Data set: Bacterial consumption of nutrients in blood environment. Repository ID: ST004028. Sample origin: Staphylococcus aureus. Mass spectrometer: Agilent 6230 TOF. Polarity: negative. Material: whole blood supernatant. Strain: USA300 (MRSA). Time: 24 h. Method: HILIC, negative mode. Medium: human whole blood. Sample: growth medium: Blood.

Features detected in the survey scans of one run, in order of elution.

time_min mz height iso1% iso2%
2.47 534.255 2.1e4 - -
2.47 308.020 2.0e4 - -
2.47 352.890 2.0e4 - -
2.47 149.011 1.9e4 - -
2.47 646.791 1.6e4 - -
2.47 481.168 1.6e4 - -
2.47 364.946 1.3e4 - -
2.47 264.000 1.3e4 - -
2.47 219.961 1.2e4 - -
2.47 465.176 1.1e4 - -
2.47 317.035 1.0e4 - -
2.47 223.038 9.7e3 - -
2.47 467.156 9.1e3 - -
2.47 553.222 8.6e3 - -
2.47 248.036 8.0e3 - -
2.47 1038.007 8.0e3 - -
2.47 122.976 7.8e3 - -
2.47 581.126 7.7e3 - -
2.47 396.009 7.5e3 - -
2.47 463.219 7.2e3 - -
2.47 130.993 6.9e3 - -
2.47 317.949 6.7e3 - -
2.49 522.317 3.1e4 - -
2.49 239.948 2.9e4 - -
2.49 521.213 2.5e4 - -
2.49 475.229 2.2e4 - -
2.49 254.913 2.2e4 - -
2.49 210.042 2.0e4 - -
2.49 483.174 1.7e4 - -
2.49 326.032 1.7e4 - -
2.49 461.211 1.4e4 - -
2.49 88.987 1.2e4 - -
2.49 238.922 1.2e4 - -
2.49 180.032 1.2e4 - -
2.49 367.103 1.1e4 - -
2.49 252.023 1.1e4 - -
2.49 539.218 1.0e4 - -
2.49 251.058 9.9e3 - -
2.49 137.966 9.6e3 - -
2.49 94.980 9.6e3 - -
2.49 238.980 9.4e3 - -
2.49 391.146 9.1e3 - -
2.49 341.010 8.3e3 - -
2.49 181.028 7.8e3 - -
2.49 323.163 7.8e3 - -
2.49 261.032 7.8e3 - -
2.49 1013.658 7.7e3 - -
2.49 352.046 7.5e3 - -
2.49 111.876 7.4e3 - -
2.49 259.957 7.4e3 - -
2.49 690.784 6.8e3 - -
2.49 330.947 6.4e3 - -
2.49 80.916 6.0e3 - -
2.49 445.070 6.0e3 - -
2.51 152.993 2.9e4 - -
2.51 473.119 2.6e4 33 58
2.51 268.986 2.6e4 - -
2.51 500.275 1.9e4 - -
2.51 479.161 1.9e4 - -
2.51 366.963 1.8e4 - -
2.51 515.166 1.8e4 - -
2.51 62.987 1.8e4 - -
2.51 749.351 1.8e4 - -
2.51 253.003 1.7e4 - -
2.51 489.240 1.7e4 - -
2.51 265.144 1.7e4 - -
2.51 517.196 1.6e4 - -
2.51 457.119 1.4e4 - -
2.51 266.975 1.3e4 - -
2.51 1026.671 1.3e4 55 -
2.51 223.950 1.2e4 - -
2.51 758.488 1.2e4 45 -
2.51 232.932 1.1e4 - -
2.51 421.140 1.1e4 - -
2.51 787.521 1.1e4 - -
2.51 353.207 1.0e4 - -
2.51 318.888 1.0e4 - -
2.51 309.162 9.9e3 - -
2.51 679.808 9.4e3 - -
2.51 223.034 9.3e3 - -
2.51 317.030 9.2e3 - -
2.51 166.991 8.9e3 - -
2.51 447.197 8.2e3 - -
2.51 348.953 8.0e3 - -
2.51 321.027 7.2e3 - -
2.51 208.016 7.0e3 - -
2.51 316.897 7.0e3 - -
2.51 241.943 6.9e3 - -
2.51 751.358 6.7e3 - -
2.51 553.096 6.6e3 - -
2.52 480.307 3.3e4 31 -
2.52 598.257 3.2e4 33 29
2.52 774.239 1.6e4 - -
2.52 848.750 1.5e4 - -
2.52 451.181 1.4e4 - -
2.52 264.949 1.4e4 - -
2.52 157.016 1.3e4 - -
2.52 208.953 9.9e3 - -
2.52 302.014 9.8e3 - -
2.52 567.108 8.7e3 - -
